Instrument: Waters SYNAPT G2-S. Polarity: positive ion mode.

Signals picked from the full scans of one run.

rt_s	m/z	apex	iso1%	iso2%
546	247.242	7.9e2	-	-
546	443.297	6.0e2	-	-
546	107.061	2.5e2	-	-
546	377.175	2.1e2	-	-
551	133.064	1.7e3	-	-
551	315.180	5.3e2	-	-
551	227.126	4.0e2	-	-
554	399.213	1.5e3	-	-
554	199.181	1.1e3	-	-
554	349.234	6.4e2	-	-
554	378.735	3.5e2	-	-
554	242.848	3.5e2	-	-
559	313.213	1.5e3	-	-
559	125.082	1.1e3	-	-
562	677.477	1.4e3	-	-
562	357.240	1.4e3	-	-
562	305.245	1.4e3	-	-
562	467.304	1.2e3	-	-
562	317.208	4.6e2	-	-
562	307.224	4.6e2	-	-
562	621.270	4.4e2	-	-
562	120.081	3.3e2	-	-
562	609.260	2.7e2	-	-
567	327.100	1.9e3	-	-
567	343.130	1.4e3	-	-
567	473.343	1.1e3	-	-
567	413.230	1.0e3	-	-
567	343.073	9.9e2	-	-
567	622.470	7.0e2	-	-
567	144.102	6.2e2	-	-
567	707.491	4.6e2	-	-
567	533.219	4.3e2	-	-
567	362.762	3.6e2	-	-
567	172.153	3.4e2	-	-
571	184.889	2.2e3	-	-
571	531.385	1.1e3	-	-
571	501.375	9.3e2	-	-
571	449.196	6.0e2	-	-
571	104.071	5.6e2	-	-
571	180.113	4.8e2	-	-
571	152.022	4.5e2	-	-
571	166.108	4.0e2	-	-
571	358.746	3.8e2	-	-
571	665.300	3.5e2	-	-
571	235.204	2.7e2	-	-
574	427.245	1.7e3	-	-
574	187.126	1.5e3	-	-
574	351.252	1.4e3	-	-
574	319.261	1.4e3	-	-
574	199.180	1.4e3	-	-
574	230.248	8.7e2	-	-
574	236.167	8.6e2	-	-
574	339.250	6.8e2	-	-
574	664.515	6.4e2	-	-
574	445.167	5.8e2	-	-
574	224.029	5.6e2	-	-
574	359.104	5.2e2	-	-
574	547.357	4.6e2	-	-
574	258.821	4.0e2	-	-
574	204.124	3.7e2	-	-
574	577.243	3.6e2	-	-
574	221.076	3.1e2	-	-
574	201.864	2.7e2	-	-
579	443.218	1.3e3	-	-
579	241.178	1.1e3	-	-
579	185.115	1.0e3	-	-
579	591.387	9.8e2	-	-
579	220.112	9.3e2	-	-
579	229.068	7.2e2	-	-
579	469.311	7.1e2	-	-
579	300.788	6.4e2	-	-
579	289.156	4.9e2	-	-
579	489.192	4.0e2	-	-
579	218.835	3.9e2	-	-
579	556.771	3.9e2	-	-
579	157.084	3.7e2	-	-
579	285.130	3.5e2	-	-
579	391.280	3.5e2	-	-
579	472.813	3.0e2	-	-
582	171.149	2.1e3	-	-
582	459.308	1.8e3	-	-
582	138.055	7.3e2	-	-
582	559.378	7.2e2	-	-
582	252.876	7.1e2	-	-
582	368.775	6.6e2	-	-
582	316.761	5.9e2	-	-
582	352.803	5.7e2	-	-
582	195.123	4.9e2	-	-
582	274.171	4.8e2	-	-
582	190.134	4.5e2	-	-
582	401.143	3.3e2	-	-
582	310.200	2.8e2	-	-
587	301.075	2.2e3	21	-
587	171.100	1.6e3	-	-
587	325.234	1.4e3	-	-
587	114.067	1.2e3	-	-
587	427.300	1.1e3	-	-
587	213.146	8.0e2	-	-
587	164.118	6.9e2	-	-
587	369.260	5.8e2	-	-
587	384.748	5.8e2	-	-
587	136.022	5.7e2	-	-
587	231.121	5.3e2	-	-
587	114.092	4.7e2	-	-
587	191.129	4.1e2	-	-
587	206.875	3.7e2	-	-
587	185.889	3.6e2	-	-
587	206.129	3.2e2	-	-
587	210.110	2.9e2	-	-
587	135.091	2.9e2	-	-
587	452.734	2.4e2	-	-
591	200.863	1.9e3	-	-
591	383.276	1.5e3	-	-
591	471.328	7.9e2	-	-
591	353.265	7.5e2	-	-
591	515.354	5.5e2	-	-
591	308.204	4.5e2	-	-
591	572.741	4.1e2	-	-
591	153.066	3.9e2	-	-
591	420.884	3.9e2	-	-
591	359.204	3.5e2	-	-
591	194.130	3.3e2	-	-
591	329.187	3.3e2	-	-
591	457.272	3.2e2	-	-
591	187.145	3.1e2	-	-
591	705.130	3.0e2	-	-
591	182.190	2.8e2	-	-
591	540.798	2.8e2	-	-
595	273.094	2.2e3	-	-
595	261.109	1.2e3	-	-
595	284.814	9.4e2	-	-
595	352.810	5.9e2	-	-
595	285.204	4.8e2	-	-
595	234.894	4.5e2	-	-
595	320.863	4.4e2	-	-
595	167.080	3.9e2	-	-
595	637.245	3.3e2	-	-
595	400.216	3.3e2	-	-
595	332.734	3.0e2	-	-
595	259.153	2.6e2	-	-
599	216.837	1.3e3	-	-
599	201.073	1.1e3	-	-
599	268.850	8.4e2	-	-
599	151.098	7.4e2	-	-
599	336.837	5.4e2	-	-
599	449.201	5.2e2	-	-
599	167.118	4.2e2	-	-
599	347.130	4.2e2	-	-
599	222.851	4.0e2	-	-
599	352.895	4.0e2	-	-
599	376.217	4.0e2	-	-
599	609.260	3.8e2	-	-
599	188.118	3.7e2	-	-
599	221.163	3.6e2	-	-
599	174.103	3.1e2	-	-
599	504.844	3.0e2	-	-
599	167.093	2.7e2	-	-
602	243.120	1.0e3	-	-
602	271.188	7.2e2	-	-
602	331.209	6.9e2	-	-
602	232.810	5.8e2	-	-
602	377.209	5.6e2	-	-
602	504.752	4.9e2	-	-
602	259.115	4.3e2	-	-
602	136.049	4.0e2	-	-
602	201.111	3.9e2	-	-
602	241.106	3.4e2	-	-
602	205.145	2.5e2	-	-
607	361.146	1.7e3	-	-
607	213.110	1.1e3	-	-
607	405.172	1.1e3	-	-
607	215.089	7.5e2	-	-
607	382.315	5.8e2	-	-
607	207.111	5.2e2	-	-
607	280.097	4.9e2	-	-
607	165.139	4.1e2	-	-
607	259.094	3.8e2	-	-
607	465.312	3.3e2	-	-
607	421.313	3.2e2	-	-
607	488.785	2.7e2	-	-
607	126.078	2.4e2	-	-
611	284.294	2.2e3	-	-
611	138.103	1.1e3	-	-
611	233.078	9.7e2	-	-
611	247.166	5.2e2	-	-
611	252.873	3.3e2	-	-
611	401.210	3.2e2	-	-
611	294.938	3.0e2	-	-
611	327.380	2.9e2	-	-
611	368.783	2.7e2	-	-
611	192.150	2.7e2	-	-
611	179.128	2.3e2	-	-
611	154.099	2.2e2	-	-
615	427.338	2.0e3	-	-
615	245.099	1.1e3	-	-
615	383.313	1.1e3	-	-
615	261.131	9.7e2	-	-
615	290.072	6.2e2	-	-
615	239.089	6.0e2	-	-
615	610.185	3.5e2	-	-
615	614.804	3.3e2	-	-
615	493.226	2.9e2	-	-
615	274.096	2.7e2	-	-
619	158.964	2.0e3	-	-
619	301.161	9.7e2	-	-
619	449.196	5.0e2	-	-
619	245.137	4.8e2	-	-
619	177.101	2.8e2	-	-
619	181.096	2.4e2	-	-
619	191.029	2.2e2	-	-
623	257.136	1.2e3	-	-
623	333.151	5.3e2	-	-
623	465.172	4.6e2	-	-
623	405.167	4.3e2	-	-
623	155.154	2.9e2	-	-
623	818.762	2.9e2	-	-
623	277.104	2.7e2	-	-
623	565.237	2.6e2	-	-
623	457.265	2.5e2	-	-
623	130.160	1.6e2	-	-
627	362.149	5.1e2	-	-
627	157.084	3.7e2	-	-
627	656.795	3.2e2	-	-
627	705.131	2.4e2	-	-
630	524.358	1.7e3	-	-
630	530.847	6.3e2	-	-
630	318.124	5.7e2	-	-
630	532.848	5.4e2	-	-
630	188.118	4.0e2	-	-
630	148.112	3.7e2	-	-
630	138.092	3.6e2	-	-
630	251.046	2.6e2	-	-
635	414.268	9.9e2	-	-
635	134.097	4.4e2	-	-
635	301.140	4.3e2	-	-
635	498.899	3.6e2	-	-
635	377.175	3.5e2	-	-
639	174.128	1.2e3	-	-
639	397.326	1.0e3	-	-
639	100.076	3.9e2	-	-
639	509.198	3.6e2	-	-
639	165.049	3.4e2	-	-
639	166.134	3.3e2	-	-
639	232.169	3.2e2	-	-
639	274.175	2.2e2	-	-
643	666.820	4.9e2	-	-
643	202.134	3.0e2	-	-
643	214.111	2.9e2	-	-
643	218.139	2.2e2	-	-
647	638.213	1.9e3	60	-
647	148.087	1.1e3	-	-
647	430.909	6.9e2	-	-
647	373.219	4.1e2	-	-
647	164.128	3.5e2	-	-
647	566.885	3.4e2	-	-
647	802.786	3.4e2	-	-
647	164.107	2.7e2	-	-
647	417.114	2.4e2	-	-
651	150.103	1.0e3	-	-
651	149.022	3.4e2	-	-
651	684.201	2.8e2	-	-
655	213.145	7.1e2	-	-
655	289.125	7.0e2	-	-
655	329.192	4.4e2	-	-
655	140.069	2.8e2	-	-
655	386.841	2.6e2	-	-
655	145.985	2.6e2	-	-
655	305.153	2.4e2	-	-
655	325.267	2.3e2	-	-
655	639.256	2.3e2	-	-
655	634.872	2.0e2	-	-
658	441.297	2.1e3	38	-
658	414.216	3.4e2	-	-
658	284.330	3.0e2	-	-
658	370.868	2.9e2	-	-
658	421.321	2.7e2	-	-
658	217.143	2.1e2	-	-
663	273.167	1.9e3	-	-
663	381.107	5.1e2	-	-
663	231.136	3.2e2	-	-
663	257.099	3.0e2	-	-
663	562.792	3.0e2	-	-
663	565.231	2.9e2	-	-
663	377.213	2.8e2	-	-
663	504.845	2.2e2	-	-
663	191.094	1.9e2	-	-
663	181.072	1.8e2	-	-
666	227.126	5.0e2	-	-
666	398.239	3.6e2	-	-
666	313.233	3.1e2	-	-
666	173.107	3.1e2	-	-
666	152.022	3.0e2	-	-
666	520.818	3.0e2	-	-
666	343.171	2.8e2	-	-
666	189.051	2.6e2	-	-
666	177.103	2.6e2	-	-
666	305.100	2.3e2	-	-
671	187.095	5.5e2	-	-
671	557.088	5.4e2	-	-
671	285.130	4.7e2	-	-
671	207.124	3.6e2	-	-
671	317.049	3.4e2	-	-
671	464.858	3.4e2	-	-
671	108.949	3.3e2	-	-
671	471.285	3.2e2	-	-
671	181.096	2.7e2	-	-
671	192.123	2.3e2	-	-
671	121.076	2.3e2	-	-
675	271.151	8.2e2	-	-
675	240.003	4.3e2	-	-
675	251.045	3.1e2	-	-
675	194.132	2.9e2	-	-
675	206.130	2.6e2	-	-
675	595.235	2.0e2	-	-
679	151.124	6.5e2	-	-
679	786.823	4.2e2	-	-
679	808.738	3.1e2	-	-
679	366.134	2.7e2	-	-
679	587.250	2.4e2	-	-
679	391.157	2.3e2	-	-
679	259.153	2.1e2	-	-
683	153.102	4.6e2	-	-
683	350.254	3.6e2	-	-
683	166.111	2.9e2	-	-
683	470.800	2.5e2	-	-
686	201.111	3.9e2	-	-
686	792.772	2.7e2	-	-
686	842.693	1.9e2	-	-
691	125.108	2.3e3	-	-
691	598.834	9.6e2	-	-
691	637.965	4.7e2	-	-
691	356.190	4.7e2	-	-
691	220.107	3.0e2	-	-
691	286.950	2.6e2	-	-
691	325.271	2.5e2	-	-
691	163.086	2.5e2	-	-
691	363.104	2.3e2	-	-
691	328.885	2.2e2	-	-
691	243.930	1.8e2	-	-
691	141.067	1.7e2	-	-
694	485.301	7.6e2	-	-
694	122.071	4.5e2	-	-
694	562.795	4.4e2	-	-
694	135.092	4.0e2	-	-
694	402.816	2.6e2	-	-
694	120.081	2.6e2	-	-
694	454.828	1.9e2	-	-
699	333.094	1.3e3	-	-
699	377.120	1.3e3	-	-
699	175.133	6.9e2	-	-
699	353.209	5.0e2	-	-
699	444.244	2.5e2	-	-
699	437.205	2.1e2	-	-
699	152.107	2.1e2	-	-
702	779.149	8.2e2	60	63
702	758.220	7.1e2	59	63
702	178.134	5.1e2	-	-
702	274.170	5.0e2	-	-
702	176.121	3.9e2	-	-
702	425.136	3.6e2	-	-
702	359.203	3.5e2	-	-
702	389.099	3.3e2	-	-
702	461.144	2.1e2	-	-
702	309.207	1.8e2	-	-
707	373.120	1.4e3	19	-
707	389.094	6.9e2	-	-
707	371.128	4.7e2	-	-
707	355.152	4.5e2	-	-
707	259.115	3.8e2	-	-
707	141.102	3.7e2	-	-
707	650.855	3.6e2	-	-
707	352.102	3.3e2	-	-
707	387.100	3.1e2	-	-
707	204.114	2.7e2	-	-
707	150.091	2.7e2	-	-
707	767.769	2.3e2	-	-
707	245.115	2.3e2	-	-
707	685.201	2.0e2	-	-
711	465.174	4.8e2	-	-
711	194.129	3.9e2	-	-
711	656.792	3.9e2	-	-
711	181.095	2.5e2	-	-
711	169.133	2.2e2	-	-
711	284.331	2.1e2	-	-
714	357.146	1.3e3	-	-
714	277.107	3.3e2	-	-
714	188.119	3.2e2	-	-
714	610.174	2.7e2	-	-
714	470.805	1.7e2	-	-
719	279.093	2.0e3	-	-
719	138.103	1.3e3	-	-
719	530.847	8.3e2	-	-
719	301.140	3.9e2	-	-
719	282.279	2.1e2	-	-
719	192.151	2.0e2	-	-
722	384.844	7.6e2	-	-
722	818.771	4.7e2	-	-
722	232.171	3.8e2	-	-
722	846.699	2.9e2	-	-
722	140.082	2.5e2	-	-
